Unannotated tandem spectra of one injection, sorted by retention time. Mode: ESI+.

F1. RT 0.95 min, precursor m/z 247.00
<246.925, 19>; <246.944, 56>; <247.050, 100>; <247.102, 38>; <247.173, 38>

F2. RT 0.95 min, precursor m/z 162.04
<70.065, 21>; <73.029, 100>; <84.080, 47>; <85.085, 88>; <116.070, 14>

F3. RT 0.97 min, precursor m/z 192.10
<192.080, 100>

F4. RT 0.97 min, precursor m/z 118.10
<58.065, 100>; <70.061, 37>; <72.072, 56>

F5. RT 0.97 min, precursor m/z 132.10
<72.928, 100>

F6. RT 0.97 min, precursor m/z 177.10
<177.060, 100>

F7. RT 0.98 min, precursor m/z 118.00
<118.087, 100>

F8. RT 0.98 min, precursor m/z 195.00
<80.950, 100>

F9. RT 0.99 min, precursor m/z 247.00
<186.911, 100>

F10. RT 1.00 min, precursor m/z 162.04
<85.084, 81>; <131.086, 100>

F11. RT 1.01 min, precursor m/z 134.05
<71.069, 100>

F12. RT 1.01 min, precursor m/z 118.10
<58.952, 100>

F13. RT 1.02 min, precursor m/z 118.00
<58.064, 100>

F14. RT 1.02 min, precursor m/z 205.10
<205.059, 70>; <205.089, 100>

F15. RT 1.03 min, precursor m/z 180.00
<180.073, 100>

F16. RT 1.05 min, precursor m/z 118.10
<58.065, 100>; <59.073, 27>

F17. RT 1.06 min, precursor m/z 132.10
<58.063, 10>; <68.046, 100>; <86.060, 25>; <132.102, 76>

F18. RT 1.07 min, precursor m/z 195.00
<58.066, 31>; <150.049, 100>; <165.068, 52>

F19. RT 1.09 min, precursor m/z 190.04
<71.068, 100>

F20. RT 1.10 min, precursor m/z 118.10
<58.065, 100>; <59.073, 27>

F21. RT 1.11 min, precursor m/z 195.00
<58.064, 22>; <59.065, 30>; <59.072, 16>; <60.080, 6>; <81.036, 34>; <118.086, 79>; <119.090, 58>; <120.089, 100>

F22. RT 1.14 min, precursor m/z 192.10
<76.002, 100>

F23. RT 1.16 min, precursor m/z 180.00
<77.042, 100>

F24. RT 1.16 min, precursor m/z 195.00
<59.069, 25>; <62.981, 21>; <120.091, 43>; <120.098, 21>; <163.074, 25>; <168.048, 25>; <195.001, 100>

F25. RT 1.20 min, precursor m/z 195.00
<54.033, 11>; <56.050, 7>; <68.048, 20>; <80.051, 8>; <81.046, 13>; <82.051, 54>; <83.058, 15>; <95.059, 73>
<104.990, 10>; <107.060, 17>; <109.064, 26>; <122.069, 64>; <124.086, 51>; <149.083, 100>; <150.050, 5>; <168.076, 14>
<195.002, 30>

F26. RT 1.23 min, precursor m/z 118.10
<55.054, 5>; <58.065, 100>; <59.073, 22>; <72.081, 16>

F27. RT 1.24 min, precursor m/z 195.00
<58.061, 18>; <61.037, 27>; <81.046, 13>; <82.052, 60>; <95.058, 71>; <95.071, 11>; <107.064, 18>; <122.069, 51>
<124.082, 20>; <124.091, 19>; <149.026, 14>; <149.081, 100>; <195.003, 96>

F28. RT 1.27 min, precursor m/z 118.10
<58.065, 100>; <59.073, 30>

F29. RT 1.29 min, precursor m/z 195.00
<82.056, 43>; <83.059, 8>; <92.049, 9>; <95.053, 9>; <121.064, 30>; <124.084, 10>; <135.041, 5>; <136.059, 16>
<149.079, 100>; <194.999, 50>

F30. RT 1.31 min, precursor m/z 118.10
<55.934, 5>; <58.065, 100>; <59.073, 28>; <71.929, 6>; <72.082, 9>; <72.936, 4>; <100.111, 9>

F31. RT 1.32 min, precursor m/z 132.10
<55.933, 11>; <58.066, 5>; <68.049, 6>; <72.935, 11>; <86.064, 9>; <87.043, 5>; <90.056, 53>; <90.903, 100>

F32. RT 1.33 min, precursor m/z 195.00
<149.087, 100>

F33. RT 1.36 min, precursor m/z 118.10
<55.056, 7>; <58.065, 100>; <59.073, 28>; <71.928, 7>; <72.082, 6>; <72.939, 12>; <89.939, 4>

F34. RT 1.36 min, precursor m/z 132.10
<55.057, 6>; <55.934, 14>; <70.067, 8>; <72.938, 12>; <73.940, 5>; <86.063, 4>; <86.096, 4>; <90.053, 28>
<90.065, 9>; <90.903, 100>

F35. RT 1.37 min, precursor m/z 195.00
<58.996, 47>; <131.035, 47>; <149.079, 100>; <159.035, 52>; <167.926, 53>

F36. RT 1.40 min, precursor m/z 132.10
<55.053, 17>; <69.067, 4>; <84.041, 19>; <85.082, 5>; <86.085, 10>; <86.092, 5>; <90.053, 100>; <90.904, 10>
<114.065, 39>; <132.101, 30>

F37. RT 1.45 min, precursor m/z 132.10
<55.935, 17>; <56.050, 9>; <57.057, 7>; <68.052, 15>; <69.069, 7>; <72.939, 39>; <84.043, 15>; <84.080, 19>
<86.031, 8>; <86.052, 48>; <86.091, 22>; <90.053, 57>; <90.902, 100>

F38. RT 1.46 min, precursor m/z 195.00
<51.025, 13>; <55.017, 40>; <77.043, 10>; <103.057, 24>; <105.002, 100>; <107.052, 37>; <108.058, 18>; <123.015, 13>
<128.043, 27>; <131.070, 71>; <135.042, 14>; <136.047, 34>; <158.065, 37>; <158.949, 22>; <159.068, 41>; <177.057, 24>
<177.160, 24>

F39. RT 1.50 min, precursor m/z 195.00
<58.994, 40>; <69.064, 87>; <104.966, 27>; <130.065, 60>; <131.069, 30>; <135.042, 61>; <163.074, 100>; <177.064, 69>

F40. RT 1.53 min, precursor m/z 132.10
<55.934, 13>; <72.935, 10>; <90.056, 14>; <90.903, 100>; <114.058, 4>

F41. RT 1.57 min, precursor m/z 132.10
<55.934, 9>; <62.929, 6>; <66.988, 5>; <72.938, 12>; <73.939, 7>; <86.029, 4>; <87.053, 7>; <90.054, 29>
<90.903, 100>; <113.959, 6>

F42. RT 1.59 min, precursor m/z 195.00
<63.926, 57>; <68.996, 15>; <77.004, 62>; <77.041, 31>; <105.008, 18>; <113.070, 75>; <121.060, 39>; <127.025, 100>
<130.065, 61>; <158.062, 56>; <159.064, 22>; <186.099, 73>; <186.107, 24>

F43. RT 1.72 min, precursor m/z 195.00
<68.996, 12>; <104.998, 100>; <121.098, 15>; <127.033, 47>; <130.935, 64>; <131.077, 64>; <136.045, 65>; <148.954, 51>
<158.063, 35>; <159.061, 70>; <177.167, 74>

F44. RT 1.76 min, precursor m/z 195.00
<60.078, 46>; <74.953, 85>; <77.038, 52>; <121.064, 43>; <128.036, 89>; <130.065, 67>; <153.906, 73>; <163.071, 100>
<177.164, 78>

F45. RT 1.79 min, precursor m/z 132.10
<61.927, 10>; <68.056, 7>; <72.051, 32>; <72.937, 49>; <86.056, 23>; <87.052, 15>; <90.053, 84>; <90.903, 100>
<113.961, 35>

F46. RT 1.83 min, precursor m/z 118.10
<55.055, 17>; <55.933, 5>; <57.058, 5>; <58.065, 100>; <59.073, 26>; <72.080, 31>; <72.937, 7>; <91.053, 5>

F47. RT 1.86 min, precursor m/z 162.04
<55.932, 4>; <56.051, 6>; <57.035, 14>; <58.064, 20>; <58.944, 6>; <59.076, 4>; <60.079, 28>; <60.087, 4>
<70.064, 28>; <72.041, 5>; <73.028, 100>; <74.061, 12>; <85.031, 41>; <98.057, 7>; <102.091, 26>; <103.040, 56>
<116.068, 6>; <116.073, 19>

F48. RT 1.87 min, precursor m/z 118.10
<55.053, 18>; <56.049, 4>; <57.057, 6>; <58.064, 100>; <59.072, 28>; <72.081, 30>; <72.936, 10>; <76.933, 4>

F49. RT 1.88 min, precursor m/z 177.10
<55.933, 21>; <65.038, 23>; <72.939, 14>; <79.053, 20>; <91.053, 11>; <121.028, 37>; <132.998, 20>; <141.002, 7>
<149.027, 100>; <158.954, 14>

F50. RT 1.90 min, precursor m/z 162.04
<56.050, 4>; <57.035, 11>; <58.064, 11>; <58.942, 4>; <59.075, 8>; <60.080, 34>; <69.029, 5>; <70.066, 20>
<73.028, 100>; <74.058, 8>; <85.030, 16>; <85.045, 5>; <98.961, 15>; <102.089, 40>; <103.036, 24>; <103.042, 13>
<116.070, 41>; <120.061, 6>; <144.070, 10>

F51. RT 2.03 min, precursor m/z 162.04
<55.932, 9>; <56.966, 9>; <58.064, 26>; <58.942, 6>; <59.073, 9>; <60.079, 33>; <70.064, 16>; <71.927, 10>
<72.936, 30>; <73.029, 100>; <85.027, 61>; <98.958, 19>; <102.089, 29>; <103.037, 30>; <116.071, 57>

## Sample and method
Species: Mus musculus
Acquired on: ABI Sciex 5600 TripleTOF
Preparation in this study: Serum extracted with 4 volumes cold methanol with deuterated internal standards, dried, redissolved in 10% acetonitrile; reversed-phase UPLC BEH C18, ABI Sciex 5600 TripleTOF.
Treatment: none (chow diet)
Genotype: wild type
Material: serum
Sample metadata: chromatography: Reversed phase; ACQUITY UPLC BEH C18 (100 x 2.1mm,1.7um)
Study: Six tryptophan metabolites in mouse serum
